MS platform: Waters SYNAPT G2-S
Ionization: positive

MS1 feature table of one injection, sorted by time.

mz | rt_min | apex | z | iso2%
277.1404 | 7.42 | 2.0e3 | - | -
823.7394 | 7.42 | 1.7e3 | - | -
848.7223 | 7.42 | 1.4e3 | - | -
847.8600 | 7.50 | 1.3e3 | - | -
847.4647 | 7.56 | 1.5e3 | - | -
838.7362 | 7.56 | 1.4e3 | - | -
828.5424 | 7.56 | 1.1e3 | - | -
279.0939 | 7.56 | 7.3e2 | - | -
117.9599 | 7.64 | 1.6e3 | - | -
847.6234 | 7.64 | 1.2e3 | - | -
243.8846 | 7.64 | 8.5e2 | - | -
847.6655 | 7.70 | 1.5e3 | - | -
616.1767 | 7.84 | 1.8e3 | - | -
653.4021 | 7.90 | 1.7e3 | - | -
810.6012 | 7.99 | 1.5e3 | - | -
217.1048 | 7.99 | 1.4e3 | - | -
682.4086 | 7.99 | 1.1e3 | - | -
184.8875 | 7.99 | 8.4e2 | - | -
215.8895 | 8.05 | 1.1e3 | - | -
718.4375 | 8.13 | 1.6e3 | - | -
748.8826 | 11.01 | 1.9e3 | - | -
770.0801 | 11.09 | 1.9e3 | - | -
826.5373 | 11.15 | 1.8e3 | - | -
743.1321 | 11.15 | 1.5e3 | - | -
728.7852 | 11.21 | 2.0e3 | - | -
752.2815 | 11.21 | 1.7e3 | - | -
760.6832 | 11.21 | 1.7e3 | - | -
743.6765 | 11.29 | 2.0e3 | - | -
784.4955 | 11.29 | 2.0e3 | - | -
712.9544 | 11.35 | 2.0e3 | - | -
760.4942 | 11.35 | 1.8e3 | - | -
704.2707 | 11.43 | 2.0e3 | - | -
750.4893 | 11.43 | 2.0e3 | - | -
780.5135 | 11.43 | 2.0e3 | - | -
656.4088 | 11.43 | 1.9e3 | - | -
797.5023 | 11.43 | 1.7e3 | - | -
680.4339 | 11.43 | 1.6e3 | - | -
785.5005 | 11.49 | 2.0e3 | - | -
741.4565 | 11.49 | 2.0e3 | - | -
740.4604 | 11.49 | 1.8e3 | - | -
